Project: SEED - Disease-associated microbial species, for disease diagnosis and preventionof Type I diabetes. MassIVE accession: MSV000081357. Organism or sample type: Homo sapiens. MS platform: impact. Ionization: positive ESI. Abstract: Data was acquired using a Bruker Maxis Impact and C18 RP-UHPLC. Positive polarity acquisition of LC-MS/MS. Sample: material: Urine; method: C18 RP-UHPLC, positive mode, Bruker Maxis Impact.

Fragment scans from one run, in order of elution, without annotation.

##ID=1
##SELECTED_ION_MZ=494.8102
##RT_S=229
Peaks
494.811	100
491.802	20
133.096	13
492.303	10
89.067	10
177.126	8
144.088	6
491.300	4
166.103	3
492.803	3
221.155	2
493.298	2
469.787	1
277.117	1
134.099	1
251.099	1
188.118	1
178.129	1

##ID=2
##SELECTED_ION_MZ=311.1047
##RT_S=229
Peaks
156.089	100
156.024	40
108.053	37
92.056	21
311.105	18
245.122	13
154.073	11
155.081	8
218.040	8
173.072	7
157.091	6
230.097	4
141.064	4
127.060	4
125.068	3
110.068	3
157.027	3
109.056	2
158.020	2
120.064	2
93.062	2
246.125	1
126.075	1
107.058	1

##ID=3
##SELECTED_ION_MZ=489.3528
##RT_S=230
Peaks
133.096	100
89.067	69
177.126	56
144.088	32
469.285	18
221.156	16
166.103	16
277.117	13
251.099	11
240.131	10
469.788	9
218.116	9
233.087	8
262.145	8
102.076	8
124.090	7
196.101	6
134.100	6
321.147	6
207.070	6
131.080	6
188.118	5
87.051	5
155.111	5
284.160	5
178.129	4
365.177	4
265.185	4
479.281	4
174.087	4
175.110	3
90.070	3

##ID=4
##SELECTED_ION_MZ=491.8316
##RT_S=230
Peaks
133.097	100
89.067	78
177.126	52
144.089	31
469.286	14
166.103	14
221.155	14
277.118	11
251.100	9
240.132	8
102.076	8
218.116	8
233.088	8
124.091	7
262.146	7
134.100	7
188.118	7
469.789	6
87.051	6
196.102	6
207.070	5
131.080	5
321.148	5
90.070	5
284.161	5
178.130	5
155.112	5

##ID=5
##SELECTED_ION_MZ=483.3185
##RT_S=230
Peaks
133.097	100
89.067	85
177.126	47
144.088	18
102.076	13
221.156	10
124.091	10
87.051	9
166.103	8
80.061	7
134.100	7
73.034	7
131.080	6
178.130	5
90.070	5
155.112	5
193.081	5
359.225	4
146.106	4
481.299	3
479.284	3
375.229	3
435.256	3
483.311	3
175.110	2
111.082	2
287.169	2
331.199	2
199.111	2
463.290	2
419.258	2
349.212	2

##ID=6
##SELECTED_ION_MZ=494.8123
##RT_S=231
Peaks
494.813	100
133.096	19
491.803	17
89.067	16
177.126	11
492.304	9
144.089	6
491.301	3
492.806	3
166.103	3
221.156	2
493.301	2
134.100	2
102.076	2
469.789	1
178.130	1
124.090	1
277.118	1
73.035	1
251.100	1
87.051	1
188.119	1
131.080	1
207.070	1

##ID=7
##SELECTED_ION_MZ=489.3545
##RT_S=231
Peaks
133.096	100
89.067	77
177.127	56
144.089	28
221.156	15
166.103	14
469.287	14
277.118	12
251.101	11
102.076	11
124.091	11
218.116	7
240.132	7
469.787	7
233.089	7
131.081	7
87.051	7
262.146	6
134.100	6
321.148	6
188.119	6
207.071	6
103.047	5
196.102	5
80.062	5
146.106	4
155.112	4
73.034	4
178.130	4
284.161	4
174.086	3
435.254	3
365.179	3

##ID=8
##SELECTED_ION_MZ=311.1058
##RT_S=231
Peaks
156.089	100
156.024	43
108.053	40
92.057	21
311.106	18
245.123	12
154.073	12
155.081	9
218.040	8
173.072	7
157.091	6
141.064	5
230.098	4
127.061	4
125.068	3
110.069	3
157.026	2
109.056	2
93.063	2
246.126	2
158.020	2
126.076	1
120.066	1
236.054	1

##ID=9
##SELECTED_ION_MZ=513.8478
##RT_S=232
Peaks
133.097	100
89.067	74
177.127	56
144.089	34
166.104	19
221.157	16
491.302	11
277.119	8
134.100	8
102.076	8
188.119	8
124.091	7
87.051	7
240.132	6
262.147	6
491.805	6
155.112	5
178.131	5
251.101	5
233.089	5
218.117	5
131.081	5
196.102	4
90.070	4
479.286	4

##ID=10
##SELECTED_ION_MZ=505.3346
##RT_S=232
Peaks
133.097	100
89.067	77
177.127	48
144.089	20
102.076	12
221.157	12
124.091	11
166.104	10
87.051	7
134.100	7
155.113	6
73.035	5
131.081	5
178.130	5
80.061	5
146.106	4
90.070	4
188.117	3
193.081	3
175.111	3
265.187	3
375.229	3
479.286	3
331.200	3
199.111	2
391.227	2
117.100	2
481.300	2
287.171	2
283.199	2
435.253	2

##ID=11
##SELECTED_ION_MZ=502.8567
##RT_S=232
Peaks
133.097	100
89.067	77
177.127	48
144.089	19
221.156	13
102.076	12
124.091	12
501.302	9
166.104	9
87.051	8
134.100	6
155.112	6
131.081	5
80.061	5
73.035	5
146.106	4
178.131	4
175.111	4
188.118	4
90.071	4
375.229	3
479.286	3
287.170	3
463.290	3
435.255	2
265.186	2
283.198	2
199.110	2
419.260	2
111.082	2
193.081	2

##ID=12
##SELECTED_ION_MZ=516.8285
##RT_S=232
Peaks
516.829	100
513.819	16
133.097	14
89.067	10
177.127	8
514.321	7
144.089	7
513.317	5
166.104	3
221.157	3
514.821	2
515.317	2
188.119	1
134.100	1
491.805	1
277.118	1

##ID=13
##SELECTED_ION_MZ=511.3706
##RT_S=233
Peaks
133.097	100
89.067	67
177.127	56
144.089	32
221.157	16
166.104	15
491.304	12
102.076	9
124.091	8
188.119	7
277.118	7
155.112	7
251.101	6
240.132	6
134.100	6
87.051	6
491.805	6
218.117	5
233.089	5
196.102	5
262.147	5
131.081	5
146.106	4
178.130	4
175.111	4
284.162	4
265.187	4
283.199	3
321.149	3
80.061	3

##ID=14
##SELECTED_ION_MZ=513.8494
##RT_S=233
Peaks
133.097	100
89.067	83
177.127	49
144.090	25
102.076	14
221.157	12
166.104	12
124.091	11
87.052	8
491.304	8
134.101	7
73.035	7
277.120	6
80.061	6
155.112	6
188.120	5
251.101	5
131.081	5
240.132	5
178.131	5
146.107	5
218.119	4
491.806	4
196.102	4
262.148	4
233.090	4

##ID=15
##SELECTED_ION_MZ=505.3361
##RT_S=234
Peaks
133.097	100
89.067	91
177.127	49
144.089	21
102.076	13
124.091	12
221.158	11
87.051	11
166.104	9
134.101	8
80.062	7
155.113	7
73.035	6
90.071	6
178.132	5
193.083	4
131.081	4
175.111	4
146.107	3
188.119	3
479.286	3
199.111	3
107.078	3
505.331	3
435.257	3
377.168	3
117.101	3
375.231	2
111.083	2

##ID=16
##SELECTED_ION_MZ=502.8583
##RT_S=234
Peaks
133.097	100
89.067	84
177.128	47
144.089	17
102.076	17
124.092	12
87.052	10
166.104	8
221.158	8
501.305	8
73.035	8
80.062	7
134.100	6
155.112	6
131.081	5
146.107	5
103.048	5
90.070	4
178.131	4
377.173	4
375.231	4
287.168	3
188.119	3
180.118	3
175.112	3
481.305	3
111.082	3
435.258	3
305.182	3
277.121	3

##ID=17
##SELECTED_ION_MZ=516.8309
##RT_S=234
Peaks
133.097	100
516.831	85
89.067	77
177.128	36
102.076	25
124.091	23
513.822	15
73.035	14
80.062	12
87.052	10
514.322	8
155.113	8
146.106	7
134.101	7
144.089	6
221.158	6
513.319	5
111.083	4
90.071	4
131.081	4
178.131	4
514.825	3
166.104	3
175.112	2
117.101	2
515.317	2
168.121	2
107.080	2
113.069	2
58.048	2
277.120	2
115.085	2
211.187	2

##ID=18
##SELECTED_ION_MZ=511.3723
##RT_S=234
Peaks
133.097	100
89.067	97
177.127	41
102.077	26
124.092	17
80.061	15
103.048	14
144.089	14
73.035	13
87.051	11
221.158	10
166.104	8
277.121	7
491.307	6
377.171	6
146.105	6
251.102	6
131.082	6
180.116	5
155.113	5
111.082	5
240.133	5
196.104	4
117.100	4
134.101	4
321.209	4
262.149	3
284.162	3
364.888	3
491.805	3
233.090	3
218.117	3
90.072	3
509.319	3

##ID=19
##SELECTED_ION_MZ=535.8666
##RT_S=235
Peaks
133.098	100
89.068	73
177.128	53
144.090	35
166.105	21
221.158	15
188.120	9
513.320	8
124.092	7
134.101	7
102.076	7
87.052	6
277.121	6
155.113	5
178.131	5
131.082	5
513.822	4
251.102	4
210.135	4
262.150	4
240.133	4
218.119	4
265.188	4
90.071	4

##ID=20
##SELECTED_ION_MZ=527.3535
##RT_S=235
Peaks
133.098	100
89.068	74
177.128	51
144.090	23
102.077	13
221.158	12
166.105	11
124.092	11
87.052	8
134.101	8
155.114	7
80.062	5
146.107	5
131.081	5
178.131	5
73.035	4
188.120	4
90.071	4
175.112	4
525.335	3
435.258	3
193.082	3
265.189	3
111.083	3
479.290	3
375.232	3
523.320	3
283.201	2
287.171	2
391.230	2
117.102	2

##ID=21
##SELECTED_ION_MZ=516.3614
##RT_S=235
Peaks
133.098	100
89.068	85
102.077	32
177.128	30
124.092	26
73.035	16
80.062	14
87.052	11
155.114	10
146.107	8
134.100	6
111.083	5
90.071	4
221.159	4
131.082	4
513.318	3
117.101	3
513.821	3
175.112	3
115.085	2
58.049	2
178.132	2
107.080	2
514.317	2
180.117	2
113.070	1
159.116	1
168.122	1
277.120	1
120.090	1
103.048	1

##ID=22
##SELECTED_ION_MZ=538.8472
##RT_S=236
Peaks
538.848	100
133.098	19
535.838	16
89.068	14
177.128	10
144.090	7
536.339	7
535.336	6
166.105	4
221.158	3
536.840	2
537.337	2
134.101	2
124.092	2
102.077	1
188.121	1
178.131	1
87.052	1

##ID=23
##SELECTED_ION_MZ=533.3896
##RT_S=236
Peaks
133.098	100
89.068	73
177.128	56
144.090	34
166.105	17
221.158	16
102.077	11
124.092	8
513.322	8
87.052	8
188.120	7
155.113	7
131.082	6
277.121	6
251.102	6
134.101	6
240.134	5
218.119	5
146.107	4
73.035	4
80.062	4
513.825	4
178.131	4
196.103	4
233.091	4
265.187	4
262.150	4
283.201	4
175.112	3
210.136	3
90.071	3

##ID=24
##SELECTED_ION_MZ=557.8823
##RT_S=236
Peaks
133.098	100
89.068	61
177.128	54
144.090	39
166.105	23
221.159	17
188.120	11
134.101	7
102.077	7
124.092	6
535.337	6
155.113	6
87.052	5
131.082	5
178.132	5
210.136	5
265.189	4
90.071	3
175.112	3
535.839	3
277.121	3

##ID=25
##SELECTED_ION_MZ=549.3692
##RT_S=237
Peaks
133.098	100
89.068	66
177.129	49
144.090	25
221.159	13
166.105	12
124.092	10
102.077	10
134.101	7
87.052	7
155.114	6
188.120	5
80.062	5
131.082	5
146.107	5
178.132	5
73.036	3
175.113	3
90.072	3
265.189	3
549.363	3
523.320	2
375.233	2
283.201	2
193.083	2
117.102	2
199.112	2
435.260	2
331.203	2
287.172	2

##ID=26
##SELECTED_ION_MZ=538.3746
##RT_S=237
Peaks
133.098	100
89.068	77
177.128	34
102.077	29
124.092	25
73.035	14
80.062	14
87.052	12
155.114	11
535.338	10
146.107	10
134.102	7
535.840	6
221.159	5
111.083	5
90.071	5
131.082	4
144.091	3
178.132	3
117.102	3
536.338	3
175.112	3
115.086	2
107.080	2
159.116	2
113.070	2
168.123	2
142.105	1
166.105	1
58.049	1
199.143	1
103.049	1
239.170	1
188.121	1
73.072	1

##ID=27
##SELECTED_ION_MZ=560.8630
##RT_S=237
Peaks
560.864	100
557.854	14
133.098	13
89.068	9
177.128	8
144.090	7
558.356	6
557.353	6
166.105	4
221.158	2
558.856	2
188.120	2
559.350	1
134.101	1

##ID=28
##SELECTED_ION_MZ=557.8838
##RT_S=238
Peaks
133.098	100
89.068	70
177.129	49
144.090	28
166.106	16
221.159	14
102.077	13
124.092	12
188.121	8
87.053	7
155.114	7
134.102	6
80.062	6
73.036	5
146.108	5
131.082	5
535.339	5
178.132	4
175.113	4
90.071	3
210.136	3
265.189	3
277.122	3
535.841	3

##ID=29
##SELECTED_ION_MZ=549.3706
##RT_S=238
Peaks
133.098	100
89.068	74
177.129	49
144.091	24
221.159	13
102.077	13
166.105	12
124.093	11
87.052	8
134.102	7
155.114	6
80.062	6
131.083	5
188.121	4
178.132	4
146.108	4
90.071	4
73.036	4
175.112	4
523.323	3
479.292	3
265.189	3
117.101	3
107.080	3
193.084	2
283.202	2
549.362	2
199.113	2
525.336	2
375.235	2
111.084	2
435.262	2

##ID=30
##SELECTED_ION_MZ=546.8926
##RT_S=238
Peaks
133.098	100
89.068	81
177.129	52
144.090	19
102.077	15
124.092	12
221.159	11
545.339	10
166.105	9
87.052	8
155.114	8
134.101	6
80.063	6
131.081	5
393.911	5
73.035	5
146.107	4
394.245	4
103.049	4
188.120	4
180.117	3
178.132	3
90.072	3
481.306	3
437.275	3
283.202	3
175.112	3
117.101	3
525.336	3
463.294	2
393.246	2
479.290	2
435.257	2

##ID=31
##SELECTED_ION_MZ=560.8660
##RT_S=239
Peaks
133.098	100
560.865	92
89.068	69
177.129	38
102.077	25
124.092	22
557.856	15
80.062	12
155.114	11
87.052	11
73.036	10
146.107	10
144.091	8
134.102	7
558.357	6
221.159	6
557.355	6
131.082	5
166.106	4
111.083	4
178.132	4
90.071	4
175.113	4
117.102	2
558.857	2
559.355	2
168.122	2
115.086	2
113.070	2
265.189	2
159.117	2
107.080	2
188.121	2
199.145	2

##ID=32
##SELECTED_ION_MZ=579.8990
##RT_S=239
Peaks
133.098	100
89.068	62
177.128	56
144.090	44
166.105	27
221.159	17
188.121	14
134.101	7
102.077	7
124.092	7
155.114	6
210.136	6
178.132	6
87.052	6
131.082	5
557.354	5
265.189	5
175.113	4
146.107	4
90.071	3
283.201	3

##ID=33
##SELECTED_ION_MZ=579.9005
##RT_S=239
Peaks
133.099	100
89.068	67
177.129	54
144.091	38
166.106	23
221.160	17
188.121	13
124.093	8
102.078	8
134.102	7
87.052	7
155.115	6
210.137	5
178.132	5
131.082	5
557.355	5
265.190	4
90.072	4
175.113	4
146.108	3
569.369	3

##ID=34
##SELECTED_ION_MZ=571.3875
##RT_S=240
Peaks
133.099	100
89.068	68
177.129	50
144.091	27
166.106	13
221.160	13
102.077	12
124.092	10
87.052	8
134.102	7
155.115	7
131.083	5
188.121	5
80.062	5
178.133	5
146.108	5
175.113	4
73.036	4
90.072	3
265.190	3
569.368	3
117.102	3
283.202	3
287.174	2
568.359	2
111.083	2
331.205	2
375.235	2
210.136	2
567.354	2
391.231	2
525.339	2

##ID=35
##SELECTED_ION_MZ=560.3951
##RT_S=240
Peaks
133.099	100
89.068	76
177.129	33
102.077	31
124.093	28
80.062	15
73.036	12
155.114	12
87.052	12
146.108	10
134.102	7
111.084	5
131.082	5
221.160	4
90.071	4
557.355	4
175.113	3
178.133	3
557.856	3
115.087	2
117.102	2
159.117	2
168.123	2
199.145	2
58.049	2
113.070	2
558.353	2
142.105	1
393.911	1
481.308	1
144.091	1
107.080	1
166.106	1
180.120	1
437.277	1
277.123	1

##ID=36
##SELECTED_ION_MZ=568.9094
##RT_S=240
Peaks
133.099	100
89.068	67
177.129	47
144.091	22
221.160	13
124.093	13
102.077	12
166.106	11
567.354	10
87.053	8
155.114	7
134.102	6
80.063	5
146.108	5
131.083	4
188.121	4
178.132	4
73.036	4
90.072	3
117.103	3
175.113	3
265.191	3
408.924	3
331.205	2
283.203	2
523.322	2
287.174	2
111.083	2
199.145	2
107.081	2
479.294	2
239.171	2

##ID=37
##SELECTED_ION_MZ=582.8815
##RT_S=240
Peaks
582.882	100
133.099	40
89.068	26
177.129	18
579.873	14
579.372	10
144.091	8
124.093	7
102.078	7
580.373	6
166.107	5
155.115	4
221.160	4
87.053	3
146.108	3
134.102	3
80.063	3
73.036	2
188.122	2
580.876	2
131.083	2
178.133	2
175.113	1
90.072	1
581.375	1
117.102	1
111.084	1
210.137	1

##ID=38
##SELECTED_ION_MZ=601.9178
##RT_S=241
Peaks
133.099	100
89.068	60
177.130	57
144.091	44
166.107	28
221.160	18
188.122	15
134.102	7
210.137	7
102.078	7
155.115	6
124.093	6
87.053	6
131.083	5
178.133	5
265.191	5
175.113	4
232.152	3
579.372	3
146.108	3
90.072	3

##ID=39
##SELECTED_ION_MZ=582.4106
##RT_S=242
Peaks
133.099	100
89.068	67
177.130	34
124.093	27
102.078	25
80.063	13
155.115	12
87.053	11
146.109	11
73.036	8
579.372	7
134.102	6
221.160	5
131.083	5
111.084	5
579.875	4
175.113	3
90.072	3
117.103	3
144.092	3
178.133	3
580.374	2
168.124	2
159.118	2
166.107	2
199.146	2
115.086	2
113.071	1
142.106	1
107.080	1
58.048	1
265.192	1
239.171	1
103.049	1

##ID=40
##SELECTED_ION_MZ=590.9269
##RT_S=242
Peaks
133.099	100
89.069	63
177.130	51
144.092	23
343.200	19
344.207	15
221.160	14
166.107	12
589.373	12
124.093	11
468.296	11
102.078	10
155.115	8
87.053	7
345.213	7
134.103	6
131.083	6
188.122	5
146.108	5
470.311	5
80.063	4
178.133	4
469.302	4
175.114	3
90.072	3
265.191	3
73.036	3
283.204	3
117.103	3
199.145	2
111.084	2
569.370	2
523.324	2
